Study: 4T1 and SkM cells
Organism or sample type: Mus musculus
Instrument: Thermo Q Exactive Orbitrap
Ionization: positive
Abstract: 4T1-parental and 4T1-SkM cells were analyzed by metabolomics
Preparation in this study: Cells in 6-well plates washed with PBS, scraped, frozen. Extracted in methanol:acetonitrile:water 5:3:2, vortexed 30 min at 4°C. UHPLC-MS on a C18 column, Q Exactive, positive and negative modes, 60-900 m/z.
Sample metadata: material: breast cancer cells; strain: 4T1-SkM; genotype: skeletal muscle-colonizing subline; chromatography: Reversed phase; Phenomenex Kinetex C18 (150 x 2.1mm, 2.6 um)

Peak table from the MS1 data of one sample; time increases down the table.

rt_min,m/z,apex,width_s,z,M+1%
0.78,352.055,6.3e4,1,-,-
0.78,199.033,6.3e4,3,-,-
0.78,268.820,6.3e4,8,-,-
0.78,262.877,5.3e4,7,-,-
0.78,378.892,5.1e4,4,-,-
0.78,254.845,4.6e4,7,-,-
0.78,324.877,4.1e4,8,-,-
0.78,274.830,3.9e4,6,-,-
0.78,256.890,3.7e4,7,-,-
0.78,274.900,3.6e4,7,-,-
0.78,181.083,3.5e4,6,-,-
0.78,318.889,3.4e4,3,-,-
0.78,253.885,3.2e4,3,-,-
0.78,189.888,3.2e4,3,-,-
0.78,280.162,3.2e4,9,-,-
0.78,138.495,2.9e4,7,-,-
0.78,352.803,2.3e4,3,-,-
0.78,308.091,4.5e5,2,-,-
0.78,200.975,2.8e5,4,-,-
0.78,298.951,1.9e5,4,-,-
0.78,258.933,1.3e5,4,-,-
0.78,118.123,7.7e4,3,-,-
0.78,175.913,7.0e4,8,-,-
0.78,251.888,6.7e4,8,-,-
0.78,157.011,6.3e4,4,-,-
0.78,418.910,4.4e4,4,-,-
0.78,260.930,4.1e4,4,-,-
0.78,236.951,3.6e4,3,-,-
0.78,330.821,3.2e4,8,-,-
0.78,192.160,2.6e4,1,-,-
0.79,187.108,7.6e4,1,-,-
0.79,354.866,2.6e4,3,-,-
0.79,272.129,2.5e4,5,-,-
0.79,90.507,3.1e4,6,-,-
0.79,313.888,3.1e4,7,-,-
0.79,151.937,2.4e4,2,-,-
0.80,205.118,1.9e5,2,-,-
0.80,193.930,7.2e4,15,-,-
0.80,301.141,5.6e4,13,-,-
0.80,314.848,4.0e4,7,-,-
0.80,128.018,4.0e4,1,-,-
0.80,214.002,2.8e4,2,-,-
0.80,185.154,2.1e4,6,-,-
0.81,245.945,1.1e5,8,-,-
0.81,297.916,8.5e4,7,-,-
0.81,214.942,5.8e4,8,-,-
0.81,472.000,5.0e4,5,-,-
0.81,162.076,3.7e4,1,-,-
0.81,98.071,2.8e4,5,-,-
0.81,185.942,2.7e4,5,-,-
0.81,136.022,2.6e4,6,-,-
0.81,156.984,1.7e5,8,-,-
0.81,177.958,1.6e5,9,-,-
0.81,324.033,1.1e5,1,-,-
0.81,275.934,1.1e5,9,-,-
0.81,216.923,9.1e4,5,-,-
0.81,229.907,7.3e4,10,-,-
0.81,183.945,7.1e4,7,-,-
0.81,150.058,6.0e4,2,-,-
0.81,133.968,5.7e4,21,-,-
0.81,201.986,5.7e4,9,-,-
0.81,237.913,5.6e4,7,-,-
0.81,204.918,5.1e4,8,-,-
0.81,222.929,4.9e4,9,-,-
0.81,115.957,4.6e4,7,-,-
0.81,216.940,4.0e4,8,-,-
0.81,189.959,3.6e4,21,-,-
0.81,218.920,3.3e4,4,-,-
0.81,82.026,3.2e4,5,-,-
0.81,252.944,2.8e4,6,-,-
0.81,232.917,2.5e4,2,-,-
0.81,238.952,2.5e4,5,-,-
0.81,176.953,2.5e4,6,-,-
0.82,245.113,9.7e4,1,-,-
0.82,230.168,7.4e4,2,-,-
0.82,146.118,6.8e4,3,-,-
0.82,158.964,5.8e4,4,-,-
0.82,126.989,3.2e4,3,-,-
0.82,169.086,2.8e4,4,-,-
0.82,100.112,2.6e4,6,-,-
0.82,200.007,2.5e4,6,-,-
0.83,135.084,1.8e5,2,-,-
0.83,392.034,1.6e5,2,-,-
0.83,234.539,5.8e4,2,-,-
0.83,94.546,2.1e4,4,-,-
0.83,189.073,1.3e5,2,-,-
0.83,450.018,1.0e5,7,-,-
0.83,156.077,9.0e4,3,-,-
0.83,269.160,6.8e4,2,-,-
0.83,141.066,6.1e4,2,-,-
0.83,167.093,5.4e4,2,-,-
0.83,260.011,4.4e4,7,-,-
0.83,291.906,3.6e4,7,-,-
0.83,118.047,3.6e4,11,-,-
0.83,269.211,2.8e4,6,-,-
0.83,176.991,2.1e4,3,-,-
0.83,227.164,1.9e4,3,-,-
0.84,234.956,1.9e5,8,-,-
0.84,174.953,1.4e5,26,-,-
0.84,198.011,6.9e4,8,-,-
0.84,238.927,6.3e4,15,-,-
0.84,131.930,5.5e4,19,-,-
0.84,236.957,5.5e4,11,-,-
0.84,162.998,5.3e4,8,-,-
0.84,174.957,5.1e4,17,-,-
0.84,274.187,5.0e4,2,-,-
0.84,316.961,3.6e4,7,-,-
0.84,132.987,3.5e4,7,-,-
0.84,270.933,3.3e4,7,-,-
0.84,138.995,3.2e4,6,-,-
0.84,146.980,3.0e4,5,-,-
0.84,105.520,2.7e4,3,-,-
0.84,138.055,2.7e4,3,-,-
0.84,122.060,2.3e4,5,-,-
0.84,77.999,2.3e4,7,-,-
0.84,151.076,2.2e4,5,-,-
0.84,151.112,2.0e4,3,-,-
0.84,103.038,1.8e4,3,-,-
0.85,208.118,3.6e5,2,-,-
0.85,686.098,2.4e5,2,-,-
0.85,260.197,2.0e5,2,-,-
0.85,147.113,1.6e5,2,-,-
0.85,708.081,7.2e4,2,-,-
0.85,131.104,6.9e4,3,-,-
0.85,174.995,5.6e4,8,-,-
0.85,226.951,5.5e4,5,-,-
0.85,208.982,5.4e4,14,-,-
0.85,264.989,5.2e4,8,-,-
0.85,123.040,5.0e4,7,-,-
0.85,99.013,4.8e4,2,-,-
0.85,193.131,4.4e4,6,-,-
0.85,220.934,4.3e4,4,-,-
0.85,83.022,3.4e4,8,-,-
0.85,111.519,3.2e4,7,-,-
0.85,100.050,3.2e4,11,-,-
0.85,168.961,3.1e4,7,-,-
0.85,271.686,3.0e4,2,-,-
0.85,204.967,2.6e4,3,-,-
0.85,136.931,2.5e4,5,-,-
0.85,180.044,2.5e4,3,-,-
0.85,155.013,2.4e4,3,-,-
0.85,183.138,2.3e4,5,-,-
0.85,181.122,2.3e4,3,-,-
0.85,131.070,2.2e4,4,-,-
0.85,160.133,1.4e5,1,-,-
0.85,162.050,9.2e4,1,-,-
0.85,215.624,7.4e4,1,-,-
0.85,140.068,5.1e4,6,-,-
0.85,82.022,3.3e4,6,-,-
0.85,119.082,3.2e4,3,-,-
0.85,137.060,3.0e4,3,-,-
0.85,113.017,2.6e4,5,-,-
0.85,210.906,2.6e4,3,-,-
0.85,103.087,2.3e4,5,-,-
0.86,364.065,1.8e5,2,-,-
0.86,156.102,1.1e5,2,-,-
0.86,153.054,7.4e4,1,-,-
0.86,386.047,7.1e4,2,-,-
0.86,213.978,2.5e4,6,-,-
0.86,203.102,2.5e4,1,-,-
0.86,87.055,2.3e4,4,-,-
0.86,132.531,2.2e4,2,-,-
0.86,155.070,2.0e4,4,-,-
0.86,230.113,6.6e4,2,-,-
0.86,125.096,3.1e4,11,-,-
0.86,261.491,3.0e4,6,-,-
0.86,152.947,2.8e4,4,-,-
0.86,154.942,2.7e4,3,-,-
0.86,141.979,2.6e4,5,-,-
0.86,203.067,2.5e4,6,-,-
0.86,153.993,2.4e4,3,-,-
0.86,88.525,2.3e4,3,-,-
0.86,114.972,2.3e4,2,-,-
0.86,137.096,2.2e4,3,-,-
0.86,111.055,2.2e4,3,-,-
0.86,153.128,2.2e4,2,-,-
0.86,354.285,2.1e4,3,-,-
0.86,91.524,2.1e4,1,-,-
0.87,195.968,3.2e5,8,-,-
0.87,216.120,2.8e5,2,-,-
0.87,428.036,2.1e5,25,1,12
0.87,128.071,2.0e5,71,-,-
0.87,169.595,2.0e5,1,-,-
0.87,223.963,1.3e5,15,-,-
0.87,233.113,7.9e4,1,-,-
0.87,241.973,4.9e4,7,-,-
0.87,211.940,4.7e4,14,-,-
0.87,91.025,3.6e4,5,-,-
0.87,170.958,3.3e4,5,-,-
0.87,147.990,3.2e4,2,-,-
0.87,183.102,2.5e4,5,-,-
0.87,156.966,2.5e4,5,-,-
0.87,109.042,2.5e4,2,-,-
0.87,239.935,2.5e4,3,-,-
0.87,235.169,2.5e4,4,-,-
0.87,197.154,2.2e4,3,-,-
0.87,154.967,2.2e4,1,-,-
0.87,95.044,2.2e4,4,-,-
0.87,211.169,2.2e4,5,-,-
0.88,134.081,4.3e5,2,-,-
